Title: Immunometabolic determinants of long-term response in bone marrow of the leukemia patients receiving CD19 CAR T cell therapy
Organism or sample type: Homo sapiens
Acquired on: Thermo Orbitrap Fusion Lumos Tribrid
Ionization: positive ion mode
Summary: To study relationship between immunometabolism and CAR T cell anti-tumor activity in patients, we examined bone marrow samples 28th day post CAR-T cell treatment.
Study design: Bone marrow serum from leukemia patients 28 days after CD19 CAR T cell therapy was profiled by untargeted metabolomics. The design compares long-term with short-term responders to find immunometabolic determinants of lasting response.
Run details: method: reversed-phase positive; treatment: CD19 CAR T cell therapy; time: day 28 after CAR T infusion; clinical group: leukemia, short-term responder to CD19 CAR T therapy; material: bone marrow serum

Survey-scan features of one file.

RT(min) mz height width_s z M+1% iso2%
10.69 364.3421 1.7e6 3 - - -
10.69 297.0827 1.7e6 2 - - -
10.69 389.3416 1.5e6 3 - - -
10.69 350.2900 1.3e6 5 - - -
10.69 525.1068 1.3e6 3 - - -
10.69 570.3556 1.2e6 4 - - -
10.69 299.0619 1.2e6 2 - - -
10.69 425.3632 1.1e6 2 - - -
10.69 355.0699 9.6e5 2 - - -
10.69 407.3523 9.3e5 3 - - -
10.69 795.3475 7.2e5 6 - - -
10.70 337.1474 4.2e6 3 1 20 19
10.70 467.3732 2.5e6 3 - - -
10.70 716.2985 1.9e6 3 - - -
10.70 489.3557 1.7e6 3 - - -
10.70 717.2975 1.7e6 2 - - -
10.70 449.3626 1.4e6 5 - - -
10.70 436.0752 1.1e6 2 - - -
10.70 431.3521 9.3e5 3 - - -
10.70 766.5328 8.2e5 10 - - -
10.71 178.2879 3.7e6 6 - - -
10.71 112.5195 1.5e6 13 - - -
10.71 526.1051 1.4e6 4 1 40 -
10.71 507.3658 7.9e5 20 - - -
10.71 533.3823 7.3e5 12 - - -
10.71 770.5274 7.0e5 6 - - -
10.71 295.1155 6.7e5 11 - - -
10.72 228.2324 9.2e5 3 - - -
10.72 736.7097 9.0e5 8 - - -
10.72 736.9107 7.2e5 6 - - -
10.72 473.3628 6.9e5 20 - - -
10.73 721.9987 1.4e6 3 - - -
10.73 116.9619 5.9e6 26 - - -
10.73 746.5633 8.6e5 6 - - -
10.73 678.4750 7.2e5 4 - - -
10.74 710.4921 1.0e6 3 - - -
10.74 707.4898 7.2e5 11 - - -
10.75 123.0804 4.4e6 7 - - -
10.75 393.3002 1.0e6 3 - - -
10.75 762.5258 7.7e5 8 - - -
10.75 379.2433 7.4e5 23 - - -
10.76 658.5103 2.2e6 5 - - -
10.76 352.3212 1.8e6 2 - - -
10.76 778.5353 1.3e6 17 - - -
10.76 548.3616 1.3e6 7 - - -
10.76 302.1407 1.1e6 10 - - -
10.76 509.3821 9.5e5 3 - - -
10.76 568.3372 8.6e5 13 - - -
10.76 333.9142 7.9e5 11 - - -
10.76 748.3161 7.6e5 9 - - -
10.76 775.5311 7.2e5 8 - - -
10.77 178.2892 3.0e6 3 - - -
10.77 736.5067 7.5e5 15 - - -
10.78 614.4840 3.3e6 5 1 36 -
10.78 206.6046 2.9e6 3 - - -
10.78 263.2370 2.6e6 3 - - -
10.78 206.1056 2.3e6 3 - - -
10.78 190.9988 1.9e6 3 - - -
10.78 383.2436 1.0e6 2 - - -
10.78 702.5350 9.3e5 4 1 66 -
10.78 411.2027 9.2e5 3 - - -
10.78 560.1325 8.7e5 2 - - -
10.78 763.0257 7.5e5 7 - - -
10.79 739.5102 1.4e6 8 - - -
10.79 757.3229 1.1e6 10 - - -
10.79 714.4935 9.1e5 7 2 74 -
10.79 659.5133 8.9e5 4 - - -
10.79 301.6414 8.7e5 11 - - -
10.79 719.0989 8.5e5 8 - - -
10.79 727.9042 7.0e5 9 - - -
10.80 570.4575 4.9e6 5 1 36 -
10.80 268.2455 2.8e6 48 - - -
10.81 386.1655 4.0e6 3 - - -
10.81 385.1672 3.0e6 2 - - -
10.81 786.5407 8.9e5 11 - - -
10.81 824.5676 7.8e5 7 - - -
10.82 526.4313 4.6e6 5 1 38 -
10.82 748.5169 1.4e6 10 - - -
10.82 112.5195 1.1e6 6 - - -
10.82 456.4047 1.0e6 3 - - -
10.82 475.3781 8.9e5 12 - - -
10.82 433.3306 6.9e5 8 - - -
10.83 682.3628 5.5e6 3 1 42 -
10.83 654.3319 4.4e6 2 1 44 -
10.83 483.4084 1.2e6 5 - - -
10.83 443.3347 1.1e6 7 - - -
10.83 341.1958 8.2e5 15 - - -
10.84 122.0964 3.4e6 12 - - -
10.84 789.5442 9.9e5 15 - - -
10.84 722.1024 8.9e5 11 - - -
10.85 438.3790 3.9e6 6 1 24 -
10.85 367.1890 2.4e6 3 - - -
10.85 730.7077 9.7e5 8 - - -
10.85 730.5054 8.1e5 8 - - -
10.85 721.4961 7.9e5 6 - - -
10.85 716.8296 7.6e5 4 - - -
10.85 751.3199 7.2e5 5 - - -
10.86 760.3259 8.4e5 8 - - -
10.86 768.7313 8.4e5 10 - - -
10.86 738.8427 7.6e5 6 - - -
10.86 482.4052 5.3e6 5 - - -
10.86 394.3528 2.4e6 6 1 22 -
10.86 751.1207 1.3e6 7 - - -
10.86 379.3208 1.2e6 8 - - -
10.86 707.4913 1.1e6 4 - - -
10.86 789.1421 9.0e5 5 - - -
10.86 759.9251 8.0e5 5 - - -
10.86 706.9881 7.7e5 8 - - -
10.86 377.3263 7.5e5 5 - - -
10.86 721.9029 7.3e5 4 - - -
10.87 427.3032 2.1e6 3 1 38 -
10.87 334.9120 1.6e6 13 - - -
10.87 387.3106 1.4e6 3 - - -
10.87 466.4103 1.1e6 5 - - -
10.87 422.3845 8.8e5 7 - - -
10.87 739.7128 8.4e5 9 - - -
10.87 818.7645 7.9e5 4 - - -
10.87 132.5312 6.9e5 7 - - -
10.87 827.3667 6.9e5 3 - - -
10.88 777.5350 1.6e6 4 - - -
10.88 751.5196 1.4e6 11 - - -
10.88 713.0966 1.3e6 3 - - -
10.88 742.5137 1.1e6 10 - - -
10.88 766.2849 1.1e6 6 2 51 -
10.88 378.3578 1.0e6 7 - - -
10.88 760.1255 9.0e5 8 - - -
10.88 766.5320 8.6e5 11 - - -
10.88 780.3393 8.2e5 7 - - -
10.89 565.5665 2.3e6 15 - - -
10.89 692.4808 1.7e6 6 - - -
10.89 284.9109 1.3e6 41 - - -
10.89 789.3461 1.1e6 10 - - -
10.89 770.5293 1.1e6 8 - - -
10.89 730.9078 9.9e5 7 - - -
10.89 333.3001 8.4e5 4 - - -
10.89 738.5077 6.9e5 6 - - -
10.90 350.3265 1.7e6 12 - - -
10.91 896.4634 1.5e6 2 - - -
10.91 467.3729 1.5e6 4 - - -
10.91 731.5024 1.4e6 17 - - -
10.91 112.5194 1.0e6 6 - - -
10.91 695.4844 9.0e5 7 - - -
10.91 713.2962 8.7e5 8 - - -
10.92 123.0804 5.0e6 11 - - -
10.92 508.5814 4.0e6 2 1 32 -
10.92 361.1672 3.3e6 3 - - -
10.92 352.1780 1.8e6 3 - - -
10.92 752.5590 1.1e6 39 - - -
10.92 316.1756 1.1e6 18 - - -
10.92 762.9298 9.8e5 8 - - -
10.92 386.2538 7.8e5 20 - - -
10.92 755.5223 7.4e5 5 - - -
10.92 811.6030 7.2e5 7 - - -
10.92 765.6923 7.2e5 6 - - -
10.92 516.3165 6.9e5 6 - - -
10.93 362.1655 3.3e6 3 - - -
10.93 724.5045 1.5e6 8 1 66 60
10.93 679.4486 1.5e6 5 1 41 -
10.93 360.2382 1.4e6 18 - - -
10.93 771.5326 1.3e6 7 - - -
10.93 363.1627 1.2e6 2 - - -
10.93 704.4908 1.1e6 12 - - -
10.93 760.5239 9.8e5 13 - - -
10.93 566.5698 9.6e5 16 - - -
10.93 707.1540 9.0e5 10 - - -
10.93 709.6585 8.7e5 3 - - -
10.93 430.2437 8.1e5 23 - - -
10.93 733.8408 7.8e5 6 - - -
10.93 165.0910 7.6e5 32 - - -
10.93 767.5246 7.6e5 4 - - -
10.93 177.9517 7.5e5 26 - - -
10.93 734.0074 7.2e5 5 - - -
10.93 183.1017 7.2e5 36 - - -
10.94 124.0869 5.8e6 8 - - -
10.94 733.6735 1.2e6 5 - - -
10.94 800.9533 9.2e5 6 - - -
10.94 488.2853 8.9e5 17 - - -
10.94 838.7763 8.0e5 6 - - -
10.94 267.1591 7.9e5 23 - - -
10.94 865.5952 7.6e5 7 - - -
10.94 733.2646 7.1e5 3 - - -
10.95 798.5501 1.3e6 6 - - -
10.95 800.7528 1.2e6 10 - - -
10.95 763.1285 9.6e5 4 - - -
10.95 839.3308 8.3e5 8 - - -
10.95 801.1547 7.7e5 2 - - -
10.95 771.9352 7.4e5 6 - - -
10.95 261.1309 6.9e5 8 - - -
10.96 381.3363 2.1e6 4 - - -
10.96 426.3945 1.7e6 4 - - -
10.96 733.7108 1.7e6 7 - - -
10.96 733.9110 9.8e5 6 - - -
10.96 363.3258 7.2e5 7 - - -
10.97 453.3186 3.4e6 3 1 27 -
10.97 413.3263 1.2e6 3 - - -
10.97 765.5277 1.2e6 16 - - -
10.97 696.4755 9.6e5 6 - - -
10.97 762.5280 9.1e5 10 - - -
10.97 330.2276 8.8e5 21 - - -
10.97 430.2800 8.7e5 16 - - -
